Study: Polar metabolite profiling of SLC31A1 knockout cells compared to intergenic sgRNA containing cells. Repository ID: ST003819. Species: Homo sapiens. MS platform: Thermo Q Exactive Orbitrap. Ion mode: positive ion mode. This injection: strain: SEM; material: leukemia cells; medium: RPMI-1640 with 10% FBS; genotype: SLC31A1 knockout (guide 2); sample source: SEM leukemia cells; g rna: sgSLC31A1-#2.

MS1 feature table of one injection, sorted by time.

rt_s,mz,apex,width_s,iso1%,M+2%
885,128.953,5.3e5,13,-,-
886,139.018,3.2e5,385,-,-
886,145.108,1.3e5,32,-,-
908,193.095,2.6e5,48,-,-
931,284.870,3.3e5,22,-,-
932,262.888,8.1e5,20,-,-
932,336.915,1.2e5,30,-,-
933,212.084,2.0e5,118,-,-
934,342.854,4.2e5,17,-,-
934,148.060,2.0e5,26,-,-
935,166.071,2.6e5,17,-,-
935,364.836,1.8e5,17,-,-
940,120.065,2.5e5,162,-,-
946,417.865,1.6e5,14,-,-
953,261.121,6.3e5,173,-,-
957,212.106,1.9e5,145,-,-
967,172.133,1.1e6,13,-,-
971,206.113,2.4e5,28,-,-
974,277.094,1.6e5,149,-,-
980,172.133,1.2e6,10,-,-
980,236.124,1.4e5,28,-,-
989,378.900,1.3e5,124,-,-
993,146.092,4.4e5,34,-,-
998,311.944,1.5e5,187,-,-
1000,176.103,4.6e5,28,9,-
1004,172.133,1.1e6,23,-,-
1008,274.994,1.5e5,137,-,-
1014,256.983,1.3e5,175,-,-
1015,351.937,2.5e5,123,-,-
1015,72.081,1.3e5,150,-,-
1016,375.937,2.2e5,127,19,16
1016,212.086,2.0e5,199,-,-
1022,212.106,1.5e5,57,-,-
1023,172.133,1.2e6,17,-,-
1023,193.095,4.9e5,106,9,-
1023,405.199,2.1e5,150,-,-
1029,173.117,1.5e5,206,-,-
1031,209.069,1.5e5,106,-,-
1032,335.157,1.2e5,136,-,-
1033,172.133,1.1e6,10,-,-
1034,212.087,1.9e5,88,-,-
1035,164.103,1.1e6,19,7,-
1035,163.071,1.5e5,30,-,-
1040,452.880,1.6e5,116,-,-
1044,297.960,2.0e5,117,-,-
1044,273.960,1.2e5,89,-,-
1045,75.055,2.4e5,30,-,-
1045,197.017,1.8e5,151,-,-
1050,198.001,1.5e5,134,-,-
1050,119.040,1.4e5,125,-,-
1052,172.133,1.1e6,5,-,-
1055,250.051,9.5e5,135,-,-
1058,374.903,3.9e5,88,-,-
1060,105.066,1.6e5,28,-,-
1060,438.841,1.3e5,56,-,-
1063,143.040,5.8e5,155,-,-
1064,296.926,2.3e5,42,-,-
1064,202.922,2.1e5,36,-,-
1066,186.944,1.7e5,44,-,-
1067,268.893,1.4e5,12,-,-
1067,250.891,1.3e5,10,-,-
1067,226.936,1.3e5,10,-,-
1068,292.908,1.5e5,8,-,-
1074,160.181,1.5e5,223,-,-
1075,316.188,4.4e5,55,23,-
1076,130.958,5.6e5,5,-,-
1076,236.072,1.8e5,145,-,-
1078,256.059,1.7e5,29,-,-
1079,84.963,1.5e5,8,-,-
1079,250.177,1.4e5,43,-,-
1080,194.115,6.2e5,35,-,-
1080,101.060,5.1e5,140,-,-
1080,186.944,1.8e5,31,-,-
1081,128.970,2.9e5,15,-,-
1081,253.059,2.0e5,28,-,-
1082,128.943,3.5e5,7,-,-
1082,298.922,1.4e5,12,-,-
1082,949.264,1.2e5,8,-,-
1083,213.109,7.4e5,21,-,-
1083,180.964,4.6e5,32,-,-
1083,425.867,3.1e5,20,-,-
1083,948.763,2.7e5,14,-,-
1083,296.051,2.0e5,25,-,-
1083,801.812,1.9e5,15,-,-
1083,549.868,1.6e5,16,-,-
1083,374.856,1.3e5,18,-,-
1084,128.960,1.1e6,18,-,-
1084,169.980,8.1e5,21,-,-
1084,128.945,6.9e5,9,-,-
1084,166.975,4.4e5,29,-,-
1084,274.897,4.2e5,6,-,-
1084,128.963,4.1e5,18,-,-
1084,718.800,3.4e5,13,-,-
1084,749.799,3.1e5,15,-,-
1084,802.782,2.2e5,14,-,-
1084,104.008,2.1e5,23,-,-
1084,886.764,2.1e5,15,-,-
1084,709.782,1.7e5,23,-,-
1084,770.310,1.5e5,9,-,-
1084,292.920,1.5e5,14,-,-
1084,312.907,1.2e5,7,-,-
1084,356.913,1.2e5,21,-,-
1086,884.792,1.0e6,16,-,-
1086,354.895,9.6e5,16,-,-
1086,698.764,8.3e5,14,-,-
1086,928.756,5.6e5,14,-,-
1086,844.772,4.9e5,13,-,-
1086,665.819,4.7e5,13,-,-
1086,581.837,4.6e5,13,-,-
1086,769.809,4.5e5,14,-,-
1086,643.837,4.4e5,12,-,-
1086,612.836,4.4e5,14,-,-
1086,990.756,4.1e5,15,-,-
1086,234.927,4.1e5,14,-,-
1086,572.805,4.0e5,9,-,-
1086,499.827,3.9e5,15,-,-
1086,731.751,3.9e5,14,-,-
1086,875.773,3.7e5,13,-,-
1086,84.963,3.0e5,6,-,-
1086,917.765,2.9e5,18,-,-
1086,954.681,2.8e5,14,-,-
1086,674.836,2.3e5,14,-,-
1086,234.933,2.2e5,15,-,-
1086,593.806,1.9e5,15,-,-
1086,633.849,1.8e5,15,-,-
1086,73.065,1.8e5,223,-,-
1086,466.855,1.8e5,10,-,-
1086,140.068,1.7e5,24,-,-
1086,275.028,1.6e5,9,-,-
1086,378.904,1.5e5,18,-,-
1086,679.270,1.4e5,12,-,-
1086,519.822,1.4e5,12,-,-
1086,444.850,1.3e5,22,-,-
1086,253.931,1.3e5,22,-,-
1086,721.776,1.2e5,9,-,-
1087,782.773,7.4e5,15,25,-
1087,968.774,7.0e5,15,17,-
1087,804.756,6.2e5,15,-,-
1087,685.827,5.5e5,10,-,-
1087,623.827,5.0e5,13,-,-
1087,711.754,4.5e5,13,-,-
1087,678.767,4.1e5,21,-,-
1087,358.918,3.7e5,12,-,-
1087,601.846,3.5e5,10,-,-
1087,435.854,2.8e5,7,-,-
1087,771.781,2.4e5,16,-,-
1087,959.754,2.1e5,18,-,-
1087,817.718,2.1e5,14,-,-
1087,378.878,2.1e5,15,-,-
1087,842.799,2.1e5,15,-,-
1087,484.895,1.7e5,28,-,-
1087,170.096,1.6e5,298,-,-
1087,102.974,1.6e5,13,-,-
1087,865.283,1.5e5,17,-,-
1087,292.908,1.4e5,22,-,-
1087,637.795,1.4e5,18,-,-
1087,422.884,1.3e5,10,-,-
1088,764.736,1.0e6,15,-,-
1088,906.774,9.7e5,15,19,-
1088,625.785,6.3e5,16,-,-
1088,727.819,5.8e5,7,-,-
1088,780.800,4.9e5,12,-,-
1088,539.846,4.7e5,9,-,-
1088,603.819,4.4e5,9,-,-
1088,853.791,4.2e5,13,-,-
1088,742.755,4.1e5,17,-,-
1088,466.841,3.9e5,13,-,-
1088,826.737,3.7e5,15,-,-
1088,550.837,3.4e5,14,-,-
1088,528.855,3.4e5,14,-,-
1088,687.799,3.1e5,9,-,-
1088,833.781,3.1e5,14,-,-
1088,791.791,3.1e5,15,-,-
1088,950.735,2.6e5,15,-,-
1088,464.856,2.5e5,16,-,-
1088,157.083,2.3e5,15,-,-
1088,862.808,2.3e5,15,-,-
1088,667.791,2.0e5,15,-,-
1088,477.846,2.0e5,16,-,-
1088,855.763,1.8e5,18,-,-
1088,413.859,1.7e5,16,-,-
1088,813.772,1.7e5,17,-,-
1088,728.320,1.3e5,15,-,-
1088,739.310,1.3e5,9,-,-
1088,559.854,1.2e5,10,-,-
1088,268.893,1.2e5,29,-,-
1089,720.773,8.3e5,16,-,-
1089,707.809,5.4e5,9,-,-
1089,864.782,5.1e5,9,-,-
1089,634.819,4.8e5,12,-,-
1089,541.820,4.4e5,15,-,-
1089,778.828,3.8e5,14,-,-
1089,561.828,3.7e5,12,-,-
1089,497.855,2.4e5,14,-,-
1089,593.831,2.2e5,16,-,-
1089,583.810,2.0e5,13,-,-
1089,740.782,1.9e5,14,-,-
1089,885.793,1.9e5,14,-,-
1089,248.931,1.7e5,16,-,-
1089,824.762,1.6e5,20,-,-
1089,848.718,1.5e5,13,-,-
1089,970.745,1.4e5,17,-,-
1089,634.848,1.4e5,14,-,-
1089,939.747,1.4e5,17,-,-
1089,72.758,1.3e5,9,-,-
1089,624.329,1.3e5,12,-,-
1089,910.720,1.3e5,20,-,-
1089,352.899,1.2e5,10,-,-
1089,590.855,1.2e5,9,-,-
1089,751.772,1.2e5,8,-,-
1089,413.265,1.2e5,86,-,-
1090,822.792,1.1e6,16,16,-
1090,760.791,8.3e5,15,-,-
1090,398.884,8.0e5,15,-,-
1090,605.791,6.5e5,12,-,-
1090,234.905,6.1e5,18,-,-
1090,234.908,5.5e5,20,-,-
1090,274.894,5.5e5,17,-,-
1090,729.791,3.4e5,15,-,-
1090,519.838,3.4e5,15,-,-
1090,286.928,3.3e5,25,-,-
1090,656.801,3.3e5,17,-,-
1090,870.699,3.1e5,12,-,-
1090,811.800,3.1e5,18,-,-
1090,594.803,2.9e5,12,-,-
1090,645.809,2.7e5,13,-,-
1090,866.756,2.6e5,13,-,-
1090,465.885,2.2e5,18,-,-
1090,526.831,2.1e5,14,-,-
1090,426.868,2.1e5,15,-,-
1090,316.920,2.0e5,15,-,-
1090,234.822,1.9e5,20,-,-
1090,531.832,1.9e5,17,-,-
1090,932.700,1.8e5,20,-,-
1090,594.832,1.4e5,14,-,-
1090,897.755,1.4e5,15,-,-
1091,128.915,1.1e6,13,-,-
1091,694.845,5.9e5,15,-,-
1091,610.864,5.4e5,17,-,-
1091,696.818,5.4e5,14,-,-
1091,252.025,3.7e5,24,-,-
1091,937.773,3.7e5,15,-,-
1091,895.782,2.8e5,17,-,-
1091,209.972,2.7e5,20,-,-
1091,784.733,2.7e5,17,-,-
1091,979.764,2.6e5,12,-,-
1091,946.790,2.1e5,15,-,-
1091,105.042,1.6e5,25,-,-
1091,550.868,1.5e5,8,-,-
1091,700.765,1.4e5,12,-,-
1093,758.816,2.3e5,17,-,-
1093,739.812,2.2e5,16,-,-
1093,297.921,1.7e5,18,-,-
1093,213.036,1.5e5,5,-,-
1093,433.330,1.5e5,22,-,-
1093,606.293,1.3e5,6,-,-
1094,128.993,1.2e6,15,-,-
1094,128.940,2.8e5,5,-,-
1095,213.146,2.2e5,23,-,-
1095,484.843,1.4e5,17,-,-
1096,135.102,2.3e5,455,-,-
1096,131.106,1.4e5,13,-,-
1097,84.963,1.6e5,6,-,-
1097,206.943,1.2e5,29,-,-
1101,140.971,4.8e5,36,-,-
1101,84.911,1.9e5,10,-,-
1103,78.956,5.7e5,6,-,-
1104,83.060,5.9e5,97,-,-
1104,228.006,2.4e5,15,-,-
1105,568.783,2.2e5,8,-,-
1105,334.873,2.0e5,12,-,-
1105,674.746,1.3e5,8,-,-
1105,268.902,1.2e5,12,-,-
1107,356.855,7.1e5,12,-,-
1107,396.848,5.2e5,10,-,-
1107,462.819,3.5e5,11,-,-
1107,502.812,2.5e5,8,-,-
1107,418.856,1.3e5,12,-,-
1107,224.912,1.3e5,12,-,-
1108,184.920,9.0e5,13,-,-
1108,440.838,1.2e5,13,-,-
1109,412.822,2.6e5,10,-,-
1109,478.793,2.1e5,8,-,-
1109,584.757,1.6e5,6,-,-
1109,518.786,1.4e5,7,-,-
1110,372.829,4.2e5,10,-,-
1111,162.899,1.0e6,6,-,-
1111,266.865,1.0e6,13,-,-
1111,306.858,7.0e5,11,-,-
1111,494.767,1.9e5,8,-,-
1113,388.803,2.7e5,30,-,-
1113,428.796,1.9e5,10,-,-
1113,510.741,1.7e5,12,-,-
1113,268.863,1.5e5,13,-,-
1114,200.894,5.2e5,18,-,-
1114,444.770,1.7e5,27,-,-
1114,80.954,1.3e5,17,-,-
1115,322.832,4.8e5,28,-,-
1116,282.839,7.9e5,24,-,-
1116,332.162,3.3e5,49,-,-
1116,210.089,1.8e5,26,-,-
1116,526.716,1.2e5,22,-,-
1117,172.133,7.9e5,30,-,-
1117,96.928,4.2e5,16,-,-
1117,404.777,2.3e5,23,-,-
1117,421.173,1.6e5,57,-,-
1119,284.837,1.6e5,23,-,-
1120,243.980,8.0e5,23,-,-
1120,298.813,5.6e5,18,-,-
1120,216.868,3.1e5,17,-,-
1120,277.094,2.9e5,28,-,-
1120,420.751,1.6e5,17,-,-
1120,340.803,1.2e5,19,-,-
1121,338.805,3.6e5,22,-,-
1121,300.811,1.5e5,16,-,-
1121,314.787,1.4e5,13,-,-
1121,460.743,1.3e5,18,-,-
1121,245.979,1.2e5,22,-,-
1122,252.048,4.2e5,39,7,-
1123,198.923,3.0e5,24,-,-
1123,354.779,1.9e5,15,-,-
1127,146.165,5.2e5,252,-,-
1136,372.829,2.4e5,18,-,-
1137,412.822,1.4e5,18,-,-
1138,104.071,7.0e5,41,-,-
1139,250.891,5.3e5,26,-,-
1141,396.848,1.3e5,20,-,-
1142,290.884,4.2e5,26,-,-
1142,356.855,1.9e5,26,-,-
1146,274.910,2.7e5,32,-,-
1147,168.946,1.8e5,41,-,-
1148,234.918,3.8e5,34,-,-
1149,152.047,1.2e6,40,-,-
1152,172.133,9.7e5,39,-,-
1153,109.101,1.4e5,99,-,-
1159,276.195,1.1e6,100,-,-
1163,172.133,1.0e6,11,10,-
1163,420.318,1.2e5,108,-,-
1166,186.944,1.2e5,59,-,-
1171,213.094,1.2e5,92,-,-
1173,202.922,1.2e5,57,-,-
1176,172.133,9.9e5,23,-,-
1176,228.196,2.3e5,104,-,-
1178,164.067,2.1e5,83,-,-
1178,390.877,1.3e5,54,-,-
1179,400.243,1.3e5,87,-,-
1181,173.117,1.3e5,94,-,-
1182,241.154,2.6e5,95,-,-
1184,149.023,9.0e5,65,-,-
1185,296.926,2.3e5,55,-,-
1185,212.087,1.5e5,92,-,-
1186,274.944,1.2e5,42,-,-
1187,316.188,2.2e5,57,-,-
1187,212.084,1.7e5,89,-,-
1187,383.217,1.2e5,80,-,-
1189,97.991,1.3e5,80,-,-
1192,214.091,1.0e6,93,-,-
1192,375.937,1.9e5,34,20,-
1192,212.106,1.7e5,91,-,-
1192,313.175,1.6e5,80,-,-
1192,161.096,1.4e5,101,-,-
1193,152.047,1.2e6,12,-,-
1195,143.040,8.0e5,82,-,-
1195,123.040,3.0e5,72,-,-
1195,194.118,2.9e5,94,-,-
1195,405.199,1.8e5,47,23,-
1196,240.142,2.1e5,79,-,-
1196,193.134,1.8e5,97,18,-
1196,438.840,1.2e5,52,-,-
1197,194.085,5.9e5,86,-,-
1197,193.095,3.7e5,31,-,-
1197,119.040,2.2e5,80,-,-
1197,297.960,2.2e5,43,-,-
1197,86.060,1.8e5,65,-,-
1197,256.983,1.2e5,38,-,-
1197,378.900,1.2e5,31,22,-
1198,190.107,3.8e5,74,-,-
1198,374.903,3.8e5,45,-,-
1198,209.069,1.7e5,65,-,-
1198,452.880,1.4e5,33,-,-
1198,273.960,1.4e5,43,-,-
1198,168.069,1.2e5,93,-,-
